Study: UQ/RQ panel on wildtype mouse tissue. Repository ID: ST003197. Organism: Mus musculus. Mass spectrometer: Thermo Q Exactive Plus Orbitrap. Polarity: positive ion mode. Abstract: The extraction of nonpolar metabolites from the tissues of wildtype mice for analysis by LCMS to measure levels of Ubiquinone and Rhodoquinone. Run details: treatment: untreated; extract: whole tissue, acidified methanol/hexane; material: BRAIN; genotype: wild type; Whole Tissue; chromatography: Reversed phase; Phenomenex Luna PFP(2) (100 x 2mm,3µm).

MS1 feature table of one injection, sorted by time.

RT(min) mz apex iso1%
10.14 778.459 2.6e4 -
10.14 825.467 2.1e4 -
10.14 829.706 1.5e4 -
10.15 849.471 3.9e4 -
10.15 835.474 2.0e4 -
10.15 940.476 1.6e4 -
10.15 912.589 1.5e4 -
10.15 863.563 1.5e4 -
10.15 818.425 4.6e4 -
10.15 916.454 1.9e4 -
10.15 821.608 3.0e4 -
10.15 832.487 3.0e4 -
10.15 861.441 1.9e4 -
10.15 718.535 1.5e4 -
10.16 845.454 2.3e4 -
10.16 698.511 2.1e4 -
10.16 939.469 1.5e4 -
10.16 833.482 1.7e4 -
10.16 862.555 1.5e4 -
10.16 854.429 4.0e4 -
10.16 834.641 3.1e4 -
10.16 855.410 2.8e4 -
10.16 811.593 2.8e4 -
10.16 845.465 2.3e4 -
10.16 893.645 2.3e4 -
10.16 907.520 2.2e4 -
10.16 797.526 1.5e4 -
10.16 696.508 1.5e4 -
10.16 865.444 3.4e4 -
10.16 805.471 3.4e4 -
10.16 913.454 2.4e4 -
10.17 886.580 3.8e4 -
10.17 861.429 1.5e4 -
10.17 926.558 1.5e4 -
10.17 942.478 2.1e4 -
10.17 835.491 1.9e4 -
10.17 830.436 1.7e4 73
10.17 884.551 2.4e4 -
10.17 907.498 2.2e4 -
10.18 736.533 3.7e4 -
10.18 835.623 1.9e4 -
10.18 860.552 4.6e4 -
10.18 865.434 3.1e4 -
10.18 857.430 2.6e4 -
10.18 884.559 2.5e4 -
10.18 901.561 1.8e4 -
10.18 748.247 3.2e4 -
10.18 867.456 1.9e4 -
10.19 855.433 2.4e4 -
10.19 845.461 1.9e4 -
10.19 665.465 1.5e4 -
10.19 889.596 2.5e4 -
10.20 832.483 3.1e4 -
10.20 823.447 2.4e4 -
10.20 791.237 1.8e4 -
10.20 630.544 1.7e4 -
10.20 871.457 1.6e4 -
10.20 665.460 1.5e4 -
10.20 831.455 1.5e4 -
10.21 818.585 3.5e4 -
10.21 901.580 2.6e4 -
10.21 802.682 2.4e4 -
10.21 835.634 2.3e4 -
10.21 630.629 1.7e4 -
10.21 940.472 1.5e4 -
10.21 744.576 2.5e4 -
10.21 748.310 2.9e4 -
10.21 740.304 2.1e4 -
10.21 939.466 1.5e4 -
10.21 858.524 1.6e4 -
10.21 908.521 1.6e4 -
10.22 838.547 3.9e4 -
10.22 748.246 3.6e4 -
10.22 901.560 2.4e4 -
10.22 852.503 1.6e4 -
10.22 907.503 2.5e4 -
10.22 884.551 2.3e4 -
10.23 764.749 4.0e4 -
10.23 832.492 3.6e4 -
10.23 798.532 1.4e4 -
10.23 775.999 1.5e4 -
10.23 745.586 1.4e4 -
10.24 858.433 1.8e4 -
10.24 747.603 1.9e4 -
10.24 740.303 1.9e4 -
10.24 753.529 1.6e4 -
10.24 785.487 1.6e4 -
10.24 884.533 2.5e4 -
10.24 763.610 1.6e4 -
10.25 821.468 3.2e4 -
10.25 740.249 2.7e4 -
10.25 884.553 2.6e4 -
10.25 843.575 1.5e4 -
10.25 765.237 2.4e4 -
10.25 811.581 3.3e4 -
10.25 823.453 2.6e4 -
10.25 865.451 2.2e4 -
10.26 857.518 2.1e4 -
10.26 818.596 3.4e4 -
10.26 740.797 3.0e4 -
10.26 783.994 1.4e4 -
10.26 764.814 4.3e4 -
10.26 830.485 2.2e4 -
10.27 740.743 2.7e4 -
10.27 835.625 3.0e4 -
10.27 865.447 2.8e4 -
10.27 763.611 1.9e4 -
10.27 861.448 1.8e4 -
10.28 832.477 3.0e4 -
10.28 778.541 2.5e4 -
10.28 744.570 2.4e4 -
10.28 954.790 2.0e4 -
10.28 857.428 1.9e4 -
10.28 861.436 1.4e4 -
10.28 901.580 2.4e4 -
10.29 855.435 1.7e4 -
10.29 806.442 1.4e4 -
10.29 784.494 3.5e4 -
10.29 856.515 2.5e4 -
10.29 781.556 2.5e4 -
10.29 875.478 1.7e4 -
10.29 783.570 1.6e4 -
10.29 858.429 1.5e4 -
10.30 785.491 2.1e4 -
10.30 829.490 2.3e4 -
10.31 744.563 2.0e4 -
10.31 819.452 1.8e4 -
10.31 830.477 1.7e4 -
10.31 789.006 1.5e4 -
10.32 763.610 1.7e4 -
10.32 903.595 5.7e4 -
10.32 868.454 2.3e4 -
10.32 845.467 1.5e4 -
10.32 811.592 3.6e4 -
10.32 878.582 2.0e4 -
10.33 748.751 3.9e4 -
10.33 744.570 2.4e4 -
10.33 747.603 1.9e4 -
10.33 630.548 1.8e4 -
10.33 886.571 4.6e4 -
10.33 867.460 2.0e4 -
10.33 916.452 1.5e4 -
10.33 857.523 1.5e4 -
10.33 850.483 4.6e4 -
10.33 821.623 3.9e4 -
10.33 764.814 3.6e4 -
10.33 823.451 2.8e4 -
10.33 889.582 2.4e4 -
10.33 864.620 1.8e4 -
10.33 709.510 1.4e4 -
10.33 811.689 2.0e4 -
10.34 907.522 1.9e4 -
10.34 826.479 2.0e4 -
10.34 784.602 2.1e4 -
10.34 696.509 1.7e4 -
10.34 923.483 1.6e4 -
10.35 939.460 1.6e4 -
10.35 843.581 1.5e4 -
10.35 869.456 1.6e4 -
10.35 763.615 2.4e4 -
10.35 756.551 1.6e4 -
10.35 871.451 1.5e4 -
10.35 746.614 5.8e4 46
10.35 785.492 2.0e4 -
10.36 928.753 3.1e4 -
10.36 858.509 2.0e4 -
10.36 781.554 2.7e4 -
10.36 811.686 2.3e4 -
10.36 798.542 2.1e4 -
10.36 891.464 1.5e4 -
10.36 843.445 2.5e4 -
10.36 872.453 1.4e4 -
10.36 818.578 2.2e4 -
10.37 909.545 3.2e4 -
10.37 818.447 2.1e4 -
10.37 798.530 3.5e4 -
10.37 777.006 2.1e4 -
10.37 872.463 1.7e4 -
10.37 747.621 2.5e4 -
10.37 889.580 2.2e4 -
10.37 830.482 2.2e4 -
10.38 901.580 2.5e4 -
10.38 800.657 1.9e4 -
10.38 910.543 1.6e4 -
10.38 736.535 4.2e4 -
10.38 805.470 4.4e4 -
10.38 855.460 1.5e4 -
10.38 766.828 5.3e4 -
10.38 838.425 3.4e4 -
10.39 857.517 2.0e4 -
10.39 829.489 2.5e4 -
10.39 748.809 5.9e4 -
10.39 833.480 2.9e4 -
10.39 874.475 2.9e4 -
10.39 854.440 2.8e4 -
10.39 699.528 1.7e4 -
10.39 908.520 1.7e4 -
10.39 634.530 2.3e4 -
10.40 798.540 2.3e4 -
10.40 692.514 3.1e4 -
10.40 749.756 2.6e4 -
10.40 830.458 2.3e4 -
10.40 884.523 2.1e4 -
10.40 941.478 1.7e4 -
10.40 923.492 1.5e4 -
10.40 833.667 1.5e4 -
10.40 828.692 1.4e4 -
10.41 781.547 2.4e4 -
10.41 911.560 2.4e4 -
10.41 634.443 1.5e4 -
10.41 910.551 1.5e4 -
10.41 862.426 1.4e4 -
10.41 858.493 2.2e4 -
10.41 744.566 2.2e4 -
10.41 740.303 1.7e4 -
10.41 798.531 2.8e4 -
10.41 747.620 3.0e4 -
10.41 763.611 2.2e4 -
10.41 818.437 1.7e4 -
10.42 841.438 1.6e4 -
10.42 805.475 4.0e4 -
10.42 835.620 3.4e4 -
10.42 784.602 2.1e4 -
10.42 845.459 1.7e4 -
10.42 913.448 1.7e4 -
10.42 870.448 2.9e4 -
10.42 830.462 2.0e4 -
10.42 763.622 1.7e4 -
10.43 766.248 5.4e4 -
10.43 748.310 4.8e4 50
10.43 766.305 4.6e4 -
10.43 737.535 2.2e4 -
10.43 861.451 2.1e4 -
10.43 776.000 1.5e4 -
10.43 803.449 4.9e4 -
10.43 818.578 2.5e4 -
10.43 808.589 3.7e4 -
10.43 856.531 3.6e4 -
10.43 785.000 2.5e4 -
10.43 747.606 1.9e4 -
10.43 864.624 1.5e4 -
10.44 767.252 2.4e4 -
10.44 897.478 1.7e4 -
10.44 789.007 1.5e4 -
10.44 808.473 2.2e4 -
10.44 748.751 4.4e4 -
10.45 849.462 3.6e4 -
10.45 818.449 2.1e4 -
10.45 872.460 1.8e4 -
10.46 871.451 1.8e4 -
10.46 749.251 3.1e4 -
10.46 861.453 2.2e4 -
10.46 839.428 1.9e4 -
10.46 865.442 3.0e4 -
10.46 918.468 1.4e4 -
10.46 834.239 1.6e4 -
10.47 829.477 2.9e4 -
10.47 858.496 2.2e4 -
10.47 805.467 3.9e4 -
10.47 785.498 2.4e4 -
10.47 878.563 1.6e4 -
10.47 789.003 1.5e4 -
10.47 896.463 1.4e4 -
10.47 749.812 3.2e4 -
10.47 838.540 2.7e4 -
10.47 680.479 2.3e4 -
10.47 839.556 1.6e4 -
10.47 891.467 1.5e4 -
10.48 835.632 2.3e4 -
10.48 939.461 1.8e4 -
10.48 828.687 1.6e4 -
10.48 800.655 1.6e4 -
10.48 766.910 1.9e4 -
10.48 630.546 1.6e4 -
10.48 912.585 1.5e4 -
10.48 783.570 1.7e4 -
10.48 747.604 2.1e4 -
10.48 893.645 1.6e4 -
10.49 748.246 5.9e4 -
10.49 907.505 3.1e4 -
10.49 855.465 1.7e4 -
10.49 743.429 1.6e4 -
10.50 789.004 1.7e4 -
10.50 828.467 4.9e4 48
10.50 928.756 3.0e4 -
10.50 861.444 1.9e4 -
10.50 839.555 1.8e4 -
10.51 834.626 5.3e4 -
10.51 858.512 2.7e4 -
10.51 884.534 2.4e4 -
10.51 900.553 3.0e4 -
10.51 747.619 2.7e4 -
10.51 818.582 2.1e4 -
10.51 766.166 1.9e4 -
10.51 908.532 1.5e4 -
10.51 763.614 2.1e4 -
10.51 913.445 1.5e4 -
10.52 766.770 4.4e4 -
10.52 889.581 2.4e4 -
10.52 824.460 2.6e4 -
10.52 835.620 2.6e4 -
10.52 861.454 1.5e4 -
10.52 857.510 2.5e4 -
10.53 782.557 4.0e4 -
10.53 759.417 1.5e4 -
10.53 748.310 4.0e4 -
10.53 862.427 1.5e4 -
10.54 854.462 2.4e4 -
10.54 939.459 1.7e4 -
10.54 814.543 5.8e4 -
10.55 928.776 3.6e4 -
10.55 838.550 3.5e4 -
10.55 832.659 2.2e4 -
10.55 800.665 1.7e4 -
10.55 730.585 1.6e4 -
10.55 708.505 3.1e4 -
10.55 808.467 1.9e4 -
10.56 900.552 3.0e4 -
10.56 747.605 2.0e4 -
10.57 824.451 2.9e4 -
10.57 814.533 5.0e4 -
10.57 858.520 2.8e4 -
10.57 747.624 2.5e4 -
10.57 865.452 1.9e4 -
10.57 908.516 1.5e4 -
10.57 844.456 2.3e4 -
10.57 854.473 2.1e4 -
10.57 818.485 1.8e4 -
10.57 846.459 1.7e4 -
10.57 745.586 1.5e4 -
10.57 767.834 2.3e4 -
10.57 890.464 1.5e4 -
10.58 900.577 3.4e4 -
10.58 830.481 2.9e4 -
10.58 865.434 2.6e4 -
10.58 907.524 2.0e4 -
10.58 902.755 1.7e4 -
10.58 856.524 5.4e4 -
10.59 748.310 3.7e4 -
10.59 696.509 1.6e4 -
10.60 809.591 2.0e4 -
10.60 861.453 1.7e4 -
10.60 767.766 1.6e4 -
10.60 857.528 2.8e4 -
10.60 889.579 2.4e4 -
10.60 865.434 2.4e4 -
10.60 871.451 1.5e4 -
10.60 795.582 2.6e4 -
10.60 831.469 2.1e4 -
10.61 730.583 1.6e4 -
10.61 886.571 4.0e4 -
10.61 744.571 2.7e4 -
10.61 781.547 2.4e4 -
10.61 766.910 1.7e4 -
10.61 854.491 1.7e4 -
10.62 808.593 3.3e4 -
10.62 774.838 2.9e4 -
10.62 839.549 1.6e4 -
10.62 740.248 1.4e4 -
10.62 908.525 1.6e4 -
10.63 818.474 1.9e4 -
10.63 747.607 1.9e4 -
10.63 782.555 3.7e4 -
10.63 900.553 2.7e4 -
10.63 824.461 2.5e4 -
10.63 665.461 2.0e4 -
10.63 855.472 1.5e4 -
10.64 892.644 2.9e4 -
10.64 890.466 1.5e4 -
10.64 736.540 3.2e4 -
10.64 852.512 1.4e4 -
10.64 907.505 3.0e4 -
10.64 747.626 2.6e4 -
10.65 865.456 1.8e4 -
10.65 756.550 2.4e4 -
10.65 784.596 2.4e4 -
10.65 868.458 2.1e4 -
10.66 748.309 3.4e4 -
10.66 634.534 5.2e4 -
10.66 900.580 2.8e4 -
10.67 762.605 5.4e4 -
10.67 884.530 2.5e4 -
10.67 808.592 3.6e4 -
10.67 877.572 3.2e4 -
10.68 748.751 4.1e4 -
10.68 781.553 2.7e4 -
10.68 824.452 2.6e4 -
10.68 869.464 2.1e4 -
10.69 744.562 3.2e4 -
10.69 736.535 3.1e4 -
10.69 784.589 2.3e4 -
10.69 911.574 2.9e4 -
10.69 896.460 1.5e4 -
10.70 835.619 2.9e4 -
10.70 818.484 2.6e4 -
10.70 897.473 1.5e4 -
10.70 852.498 1.5e4 -
10.70 871.450 1.4e4 -
10.71 719.537 2.0e4 -
10.71 856.503 4.8e4 -
